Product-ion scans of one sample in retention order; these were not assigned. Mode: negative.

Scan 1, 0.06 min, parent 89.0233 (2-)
[89.023]=100;
[71.013]=3;
[87.007]=1;
[58.937]=1;
[85.172]=1;
[84.963]=1;
[107.882]=1;
[93.484]=1;
[86.366]=1;
[85.178]=1;
[68.056]=1;
[96.225]=1;
[85.137]=1;
[77.786]=1;
[70.696]=1;
[51.070]=1;
[77.927]=1

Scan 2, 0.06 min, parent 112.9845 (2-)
[68.995]=100;
[112.985]=10

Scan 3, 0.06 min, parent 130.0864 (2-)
[130.087]=100;
[107.881]=2;
[86.364]=2;
[133.586]=2;
[70.697]=2;
[84.810]=1;
[121.788]=1;
[77.944]=1;
[84.815]=1;
[77.822]=1;
[100.933]=1;
[64.416]=1;
[78.157]=1;
[74.941]=1;
[71.212]=1;
[68.454]=1;
[53.840]=1

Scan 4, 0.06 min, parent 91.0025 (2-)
[59.013]=100;
[74.990]=41;
[93.000]=30;
[89.023]=6;
[71.012]=5;
[72.992]=4;
[77.945]=4;
[88.783]=4;
[84.817]=4;
[96.229]=4;
[84.810]=3;
[84.796]=3;
[58.005]=3;
[102.605]=3;
[84.674]=3;
[88.789]=3;
[88.749]=3;
[77.583]=3;
[84.845]=3;
[77.471]=3;
[93.071]=3;
[77.601]=3

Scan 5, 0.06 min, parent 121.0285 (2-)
[121.029]=100;
[108.020]=2;
[133.265]=2;
[85.346]=1;
[78.135]=1;
[86.361]=1;
[64.417]=1;
[128.398]=1;
[85.411]=1;
[107.880]=1;
[71.013]=1;
[78.226]=1;
[108.429]=1;
[71.967]=1;
[79.201]=1

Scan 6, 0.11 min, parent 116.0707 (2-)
[116.071]=100;
[88.466]=2;
[80.807]=2;
[92.691]=2;
[84.456]=2;
[92.730]=2;
[77.272]=2;
[77.149]=2;
[77.940]=2;
[107.878]=2;
[84.340]=2;
[88.313]=2;
[121.782]=2;
[97.316]=2;
[119.503]=2;
[54.125]=2;
[80.777]=2;
[88.339]=2;
[119.435]=1;
[70.696]=1;
[84.430]=1;
[77.376]=1

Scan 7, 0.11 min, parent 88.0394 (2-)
[88.039]=100;
[77.945]=3;
[54.128]=2;
[107.882]=2;
[96.228]=2;
[70.698]=2;
[84.351]=2;
[80.746]=2;
[80.857]=2;
[86.365]=2;
[84.293]=2;
[64.417]=2;
[71.493]=1

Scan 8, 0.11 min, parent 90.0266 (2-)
[90.027]=100;
[97.940]=5;
[77.801]=4;
[81.358]=4;
[85.102]=4;
[77.807]=3;
[77.669]=3;
[84.979]=3;
[107.885]=3;
[58.587]=3;
[108.691]=3;
[77.524]=3;
[74.580]=3

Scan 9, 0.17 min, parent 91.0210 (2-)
[74.990]=100;
[93.000]=69;
[59.013]=24;
[91.021]=20;
[59.966]=10;
[75.961]=5

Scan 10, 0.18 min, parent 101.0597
[101.060]=100;
[56.995]=18;
[60.992]=8;
[73.028]=3;
[70.928]=2;
[77.939]=2;
[77.934]=2;
[57.033]=2;
[88.029]=2

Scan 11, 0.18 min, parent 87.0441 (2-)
[87.044]=100;
[97.254]=2;
[54.127]=2;
[68.011]=2;
[58.936]=2

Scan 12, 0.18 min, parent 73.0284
[73.028]=100;
[58.934]=1;
[58.938]=1

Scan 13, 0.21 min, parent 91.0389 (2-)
[74.990]=100;
[93.000]=70;
[59.013]=21;
[59.966]=11;
[75.961]=4;
[89.023]=2

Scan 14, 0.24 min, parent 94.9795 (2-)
[76.969]=100;
[94.980]=42

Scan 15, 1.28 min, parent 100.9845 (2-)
[56.995]=100;
[60.992]=46;
[96.229]=7;
[77.109]=7;
[88.308]=7;
[80.574]=7;
[86.366]=6;
[77.161]=6;
[77.192]=6;
[84.338]=6;
[107.884]=6;
[80.630]=6;
[88.302]=5;
[84.279]=5;
[92.565]=5;
[68.003]=5;
[73.974]=5;
[70.890]=5;
[88.384]=4;
[107.353]=4;
[92.490]=4;
[88.232]=4

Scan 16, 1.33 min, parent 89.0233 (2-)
[89.023]=100;
[107.879]=2;
[71.013]=2;
[59.012]=2;
[87.007]=2;
[76.324]=1;
[77.222]=1;
[84.478]=1;
[84.143]=1

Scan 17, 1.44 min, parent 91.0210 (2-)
[74.990]=100;
[93.000]=74;
[91.021]=20;
[59.966]=11;
[59.013]=5;
[75.961]=5

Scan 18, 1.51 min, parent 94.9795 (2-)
[76.969]=100;
[94.980]=39

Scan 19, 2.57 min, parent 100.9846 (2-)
[56.995]=100;
[60.992]=56;
[76.758]=8;
[76.786]=8;
[76.816]=8;
[76.791]=7;
[80.269]=7;
[80.237]=6;
[76.846]=6;
[80.242]=6;
[73.553]=6;
[87.881]=6;
[87.875]=6;
[70.699]=5;
[83.925]=5;
[70.546]=5;
[83.960]=5;
[73.581]=5;
[70.496]=5;
[73.558]=5;
[87.841]=5;
[67.676]=5

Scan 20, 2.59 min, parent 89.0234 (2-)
[89.023]=100;
[71.013]=3;
[107.888]=2;
[64.420]=2;
[76.790]=2;
[76.670]=2;
[77.825]=2;
[83.796]=2;
[58.939]=2;
[73.464]=1;
[70.444]=1;
[86.078]=1;
[76.523]=1;
[59.013]=1;
[70.437]=1;
[87.007]=1;
[69.334]=1;
[72.013]=1

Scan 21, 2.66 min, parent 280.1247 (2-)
[280.125]=100;
[96.959]=45;
[463.289]=3;
[79.956]=3

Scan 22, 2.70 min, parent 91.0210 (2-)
[74.990]=100;
[93.000]=66;
[91.021]=19;
[59.966]=11;
[75.961]=4;
[59.012]=3

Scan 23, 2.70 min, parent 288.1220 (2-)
[288.122]=100;
[96.959]=43;
[79.956]=3;
[479.282]=3;
[98.955]=1;
[95.952]=1

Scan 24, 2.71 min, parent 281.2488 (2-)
[281.249]=100;
[96.959]=11;
[98.955]=1;
[79.957]=1

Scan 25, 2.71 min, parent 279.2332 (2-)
[279.233]=100;
[96.959]=8;
[79.956]=1;
[154.870]=1;
[132.774]=1;
[95.951]=1;
[100.720]=1

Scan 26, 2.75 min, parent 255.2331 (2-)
[255.233]=100;
[205.089]=7;
[96.959]=3;
[205.590]=1

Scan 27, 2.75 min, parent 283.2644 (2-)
[283.265]=100;
[300.323]=1

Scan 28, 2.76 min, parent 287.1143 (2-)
[287.114]=100;
[96.959]=77;
[477.269]=12;
[79.956]=5;
[95.951]=2

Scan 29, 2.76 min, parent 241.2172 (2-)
[241.218]=100;
[79.956]=10;
[149.060]=3;
[253.217]=2;
[229.018]=2

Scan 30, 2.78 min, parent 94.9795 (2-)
[76.969]=100;
[94.980]=41

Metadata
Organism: Homo sapiens
Instrument: Thermo Q Exactive HF hybrid Orbitrap
Sample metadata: material: feces; clinical group: peanut allergic; time: infancy; allergic infant: Allergic infant; chromatography: HILIC; SeQuant ZIC-pHILIC (150 x 2.1 mm,5um)
Dataset: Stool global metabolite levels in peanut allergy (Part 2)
